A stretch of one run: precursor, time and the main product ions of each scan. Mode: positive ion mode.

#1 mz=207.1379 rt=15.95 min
(57.0538, 6%),(73.0843, 4%),(83.0815, 4%),(91.0832, 37%),(100.9968, 4%),(105.0019, 3%),(111.1367, 21%),(121.1217, 5%),(123.1088, 28%),(129.0330, 62%),(129.9316, 6%),(133.0118, 10%),(135.0412, 11%),(136.0363, 3%),(137.1023, 45%),(149.1669, 40%),(151.1928, 56%),(159.1733, 10%),(161.1985, 2%),(165.1920, 44%),(179.1523, 15%),(189.1427, 100%)

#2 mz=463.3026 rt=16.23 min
(128.8484, 2%),(256.1275, 3%),(257.2501, 3%),(268.2405, 2%),(343.3407, 3%),(349.3661, 3%),(362.3397, 2%),(370.9001, 10%),(374.4175, 5%),(376.2984, 20%),(377.7682, 4%),(379.3193, 2%),(403.3554, 6%),(405.2499, 100%),(417.4840, 4%),(418.4945, 6%),(419.3071, 10%),(421.3214, 3%),(445.3226, 37%),(446.2913, 26%),(454.7975, 24%),(455.4426, 21%)

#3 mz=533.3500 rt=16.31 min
(194.9576, 76%),(264.9677, 10%),(351.2604, 20%),(366.3191, 11%),(413.2108, 14%),(421.4279, 22%),(441.3575, 10%),(445.4340, 14%),(457.2884, 16%),(459.3011, 15%),(471.1987, 10%),(473.2551, 33%),(475.4172, 20%),(477.3106, 34%),(488.4200, 26%),(489.3936, 21%),(498.4746, 13%),(515.3424, 100%),(516.4498, 45%),(524.7852, 38%),(525.5399, 13%),(531.4362, 12%)

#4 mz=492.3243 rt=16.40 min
(363.3521, 2%),(405.2747, 7%),(406.3613, 21%),(433.3397, 5%),(435.5252, 4%),(474.4474, 2%),(476.3586, 100%),(484.5737, 5%)

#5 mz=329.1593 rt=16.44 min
(149.0944, 4%),(156.9841, 6%),(179.0865, 4%),(187.1004, 6%),(205.2135, 5%),(206.1411, 5%),(207.2128, 10%),(209.0770, 9%),(213.1083, 18%),(216.9941, 12%),(251.0730, 13%),(252.9825, 25%),(259.1358, 11%),(268.2165, 18%),(269.1472, 32%),(271.1108, 5%),(273.0156, 100%),(283.2473, 7%),(287.3037, 4%),(310.3614, 5%),(311.2535, 21%),(312.2685, 4%)

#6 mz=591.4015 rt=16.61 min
(532.8999, 5%),(533.7242, 14%),(534.4599, 100%),(574.5164, 5%),(575.4936, 90%)

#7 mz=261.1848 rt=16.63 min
(107.0276, 4%),(109.0512, 2%),(121.1396, 3%),(135.0119, 40%),(137.0583, 3%),(139.1312, 8%),(149.0113, 66%),(151.0784, 3%),(163.0575, 58%),(175.1599, 8%),(177.0826, 100%),(177.9955, 5%),(187.0922, 11%),(191.0627, 36%),(201.0834, 9%),(203.0925, 8%),(205.0700, 33%),(215.1071, 4%),(217.1171, 12%),(233.2186, 9%),(243.1117, 83%),(244.1097, 4%)

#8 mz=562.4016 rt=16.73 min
(294.2862, 12%),(324.3380, 12%),(355.2743, 10%),(366.4135, 16%),(448.3408, 10%),(450.4781, 53%),(453.6929, 21%),(457.3746, 13%),(460.3696, 38%),(475.4332, 22%),(488.4109, 23%),(489.3604, 14%),(501.1960, 28%),(502.3875, 32%),(504.5037, 18%),(506.2788, 21%),(527.2814, 12%),(530.0601, 10%),(532.7892, 11%),(544.4099, 100%),(545.4770, 58%),(554.1362, 42%)

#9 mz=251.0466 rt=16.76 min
(71.0792, 4%),(109.1387, 7%),(113.0736, 6%),(123.1221, 14%),(135.1209, 3%),(137.0023, 7%),(139.1077, 10%),(149.1012, 11%),(151.0434, 4%),(153.1025, 3%),(165.1881, 9%),(167.1742, 11%),(175.0313, 10%),(177.0431, 5%),(178.1073, 4%),(179.1328, 4%),(195.1376, 4%),(205.2041, 15%),(215.2142, 5%),(219.2116, 4%),(223.2371, 7%),(233.1852, 100%)

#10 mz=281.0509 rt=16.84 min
(97.0776, 6%),(109.0829, 7%),(111.0130, 6%),(123.0768, 6%),(135.1331, 4%),(137.0652, 4%),(139.0874, 4%),(153.0976, 4%),(155.0421, 5%),(165.0609, 4%),(181.0907, 4%),(183.1923, 4%),(193.1180, 6%),(197.1778, 4%),(205.1694, 7%),(223.1326, 16%),(225.1758, 5%),(235.1574, 10%),(239.2088, 4%),(245.1779, 29%),(253.3206, 5%),(263.1601, 100%)

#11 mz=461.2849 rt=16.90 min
(140.1731, 8%),(203.1850, 7%),(233.2202, 8%),(255.3042, 9%),(321.2316, 29%),(339.1996, 22%),(348.3748, 81%),(349.3702, 27%),(374.2785, 10%),(398.2815, 9%),(401.2875, 24%),(403.4003, 13%),(404.4248, 15%),(405.3447, 37%),(416.3533, 9%),(417.3667, 7%),(419.3367, 6%),(425.2664, 16%),(426.2906, 7%),(443.4412, 100%),(444.4417, 21%),(452.9163, 16%)

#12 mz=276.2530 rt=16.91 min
(134.8714, 5%),(150.0644, 7%),(191.1065, 43%),(191.7947, 4%),(192.1102, 100%),(202.7870, 5%),(220.1672, 6%),(258.1943, 7%),(258.2180, 6%),(272.9040, 5%)

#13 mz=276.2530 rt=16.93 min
(85.0851, 12%),(97.0912, 11%),(111.1099, 14%),(115.0233, 100%),(129.1132, 6%),(137.1726, 7%),(150.0517, 7%),(151.1689, 11%),(152.1016, 11%),(191.1210, 5%),(192.1560, 29%),(205.0721, 5%),(206.1829, 9%),(216.0447, 6%),(220.1308, 18%),(221.1467, 5%),(232.2307, 5%),(234.1880, 6%),(241.2813, 7%),(249.0368, 6%),(258.2226, 33%),(259.2539, 16%)

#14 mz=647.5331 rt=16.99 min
(140.0550, 3%),(396.2248, 4%),(438.5037, 3%),(460.4887, 4%),(508.4152, 72%),(509.4750, 4%),(526.5222, 7%),(534.5349, 4%),(535.4889, 100%),(536.5135, 5%),(562.3829, 2%),(600.6216, 27%),(601.6890, 3%),(629.6378, 8%)

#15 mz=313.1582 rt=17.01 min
(90.9898, 23%),(148.9407, 10%),(191.1227, 2%),(207.0944, 3%),(217.0573, 83%),(235.0532, 43%),(253.1624, 4%),(257.2213, 3%),(271.2672, 3%),(284.2615, 14%),(285.2855, 11%),(295.1151, 100%),(296.0830, 2%)

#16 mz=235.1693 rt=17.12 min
(95.0444, 6%),(97.0924, 10%),(105.0308, 5%),(109.0598, 13%),(113.0827, 8%),(118.0867, 33%),(123.0041, 17%),(133.0682, 5%),(135.0977, 9%),(137.0779, 21%),(149.1490, 11%),(151.0779, 28%),(161.0623, 15%),(163.1297, 5%),(165.1598, 39%),(177.1603, 14%),(179.0687, 46%),(189.2390, 5%),(193.1396, 14%),(203.0931, 4%),(207.1148, 18%),(217.1333, 100%)

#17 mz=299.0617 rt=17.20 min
(111.0421, 3%),(149.1331, 4%),(177.1621, 5%),(179.1007, 3%),(185.0482, 3%),(197.0538, 4%),(199.1120, 5%),(221.1992, 3%),(236.8722, 3%),(239.1676, 3%),(243.0749, 7%),(246.2506, 3%),(253.2479, 6%),(257.1777, 10%),(263.2441, 23%),(264.2512, 4%),(267.2144, 3%),(270.2971, 10%),(271.3092, 9%),(281.2282, 100%),(282.2559, 19%),(283.0965, 43%)

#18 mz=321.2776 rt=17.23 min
(109.0721, 6%),(120.8910, 6%),(123.0059, 9%),(149.0589, 6%),(163.0531, 5%),(179.1380, 4%),(181.1983, 5%),(183.1475, 8%),(199.1850, 5%),(209.1245, 100%),(210.1419, 5%),(219.1307, 9%),(223.2148, 4%),(237.1739, 8%),(251.2737, 6%),(261.2004, 6%),(263.3023, 7%),(265.1556, 10%),(275.2475, 5%),(279.2544, 6%),(285.2346, 10%),(303.2644, 82%)

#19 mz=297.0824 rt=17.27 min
(108.9919, 8%),(119.0137, 11%),(123.0836, 9%),(135.1324, 5%),(137.0744, 14%),(151.0656, 15%),(165.1718, 8%),(169.0938, 5%),(175.1152, 6%),(177.1922, 11%),(179.1710, 15%),(181.0678, 8%),(191.2057, 9%),(193.1291, 5%),(205.0553, 8%),(219.1221, 68%),(223.2002, 6%),(241.1242, 7%),(251.3101, 5%),(255.2180, 5%),(279.2397, 100%),(281.0616, 90%)

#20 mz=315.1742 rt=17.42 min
(117.0112, 100%),(121.0571, 3%),(193.1176, 15%),(195.0861, 7%),(297.2239, 10%)

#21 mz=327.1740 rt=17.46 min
(104.9491, 4%),(139.0491, 3%),(169.1034, 13%),(175.0422, 3%),(181.1798, 3%),(183.1941, 3%),(205.0597, 7%),(207.0526, 100%),(209.1535, 3%),(214.1991, 10%),(223.1321, 3%),(225.1479, 13%),(243.2013, 3%),(249.2287, 6%),(251.0599, 18%),(267.0587, 7%),(271.2147, 4%),(281.2701, 2%),(284.2525, 3%),(291.3620, 2%),(308.3528, 2%),(309.2424, 32%)

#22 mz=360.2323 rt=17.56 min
(162.1681, 9%),(174.1580, 12%),(176.1001, 9%),(199.0336, 8%),(210.0580, 7%),(221.2495, 9%),(242.2338, 18%),(246.0019, 9%),(275.0078, 12%),(281.2168, 8%),(282.1579, 21%),(288.3340, 9%),(297.2116, 7%),(302.3161, 20%),(304.2424, 13%),(307.2652, 7%),(315.2844, 45%),(318.1917, 8%),(325.3072, 35%),(332.3634, 17%),(342.3068, 100%),(343.3681, 24%)

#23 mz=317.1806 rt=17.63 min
(117.0225, 80%),(118.0317, 100%),(119.0079, 32%),(121.0407, 3%),(122.0200, 3%),(149.1391, 3%),(191.0948, 2%),(193.0775, 8%),(194.0951, 14%),(195.0988, 21%),(196.1830, 3%),(197.1425, 3%),(217.2254, 2%),(233.1496, 3%),(257.3088, 3%),(261.1841, 7%),(271.2787, 9%),(275.2309, 4%),(289.2958, 5%),(298.3737, 4%),(299.3102, 36%),(300.1487, 3%)

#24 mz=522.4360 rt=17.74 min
(144.9876, 14%),(217.0352, 6%),(289.1664, 25%),(361.3369, 6%),(433.2896, 7%),(503.3788, 2%),(504.6146, 18%),(505.4645, 100%)

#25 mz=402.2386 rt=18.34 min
(174.9879, 7%),(236.2494, 5%),(276.2742, 13%),(299.2982, 7%),(302.3335, 10%),(304.2958, 7%),(317.1694, 15%),(318.2003, 100%),(325.2976, 6%),(328.3625, 9%),(330.3475, 7%),(339.3617, 11%),(342.0988, 9%),(344.4196, 9%),(346.3089, 7%),(357.2440, 15%),(360.3573, 9%),(370.4333, 9%),(374.1718, 13%),(383.4135, 6%),(384.3993, 77%),(385.3203, 50%)

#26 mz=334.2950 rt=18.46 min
(82.9651, 18%),(85.0710, 9%),(95.0444, 8%),(109.1038, 10%),(112.9913, 35%),(118.1574, 4%),(120.9241, 4%),(123.1111, 9%),(130.9956, 100%),(137.1789, 8%),(176.1189, 6%),(194.1751, 8%),(207.2189, 5%),(212.1714, 21%),(213.2473, 4%),(233.2762, 7%),(249.2407, 5%),(299.3485, 5%),(302.3313, 5%),(306.3109, 4%),(316.3923, 40%),(317.3892, 6%)

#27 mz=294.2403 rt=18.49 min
(128.9537, 6%),(165.8352, 2%),(182.1400, 51%),(217.1025, 3%),(243.1994, 2%),(269.2522, 2%),(276.2288, 3%),(292.6952, 2%),(294.2406, 100%)

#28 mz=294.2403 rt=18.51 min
(137.1340, 11%),(154.0498, 9%),(159.0812, 6%),(178.1276, 10%),(182.0894, 49%),(184.1293, 7%),(193.0797, 6%),(198.1501, 7%),(206.1302, 8%),(208.2232, 8%),(209.0913, 10%),(217.1753, 18%),(221.1576, 11%),(234.2703, 35%),(248.3059, 7%),(250.2776, 10%),(251.1515, 13%),(252.1541, 25%),(253.3041, 11%),(266.2107, 10%),(276.2625, 100%),(277.1978, 81%)

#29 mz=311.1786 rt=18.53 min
(104.9932, 15%),(108.9972, 5%),(123.0645, 8%),(134.9655, 11%),(142.9697, 5%),(151.1411, 14%),(165.1833, 6%),(167.0716, 11%),(169.1230, 4%),(181.0049, 13%),(191.1538, 5%),(193.0919, 10%),(205.0481, 26%),(207.1701, 7%),(219.1606, 8%),(233.0962, 100%),(252.9815, 4%),(255.1582, 4%),(265.1739, 5%),(275.2786, 14%),(293.1692, 32%),(311.1824, 5%)

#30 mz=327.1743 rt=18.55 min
(104.9915, 39%),(117.0044, 16%),(121.0223, 11%),(133.0637, 8%),(143.0885, 10%),(145.0040, 8%),(175.0113, 10%),(183.0552, 36%),(184.1657, 8%),(193.1210, 20%),(205.1129, 15%),(207.0982, 10%),(209.1864, 44%),(221.1180, 49%),(223.1341, 38%),(233.2071, 46%),(249.1097, 82%),(250.9907, 74%),(267.2251, 19%),(271.1792, 18%),(309.3089, 100%),(310.2992, 14%)

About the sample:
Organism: Homo sapiens
Acquired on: LTQ Orbitrap Velos
Preparation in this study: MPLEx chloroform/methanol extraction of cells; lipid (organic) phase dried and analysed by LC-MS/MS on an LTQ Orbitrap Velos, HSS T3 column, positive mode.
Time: 0 h
Method: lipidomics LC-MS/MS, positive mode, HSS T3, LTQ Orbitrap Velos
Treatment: icMERS-CoV infection
Material: primary lung fibroblasts
Project: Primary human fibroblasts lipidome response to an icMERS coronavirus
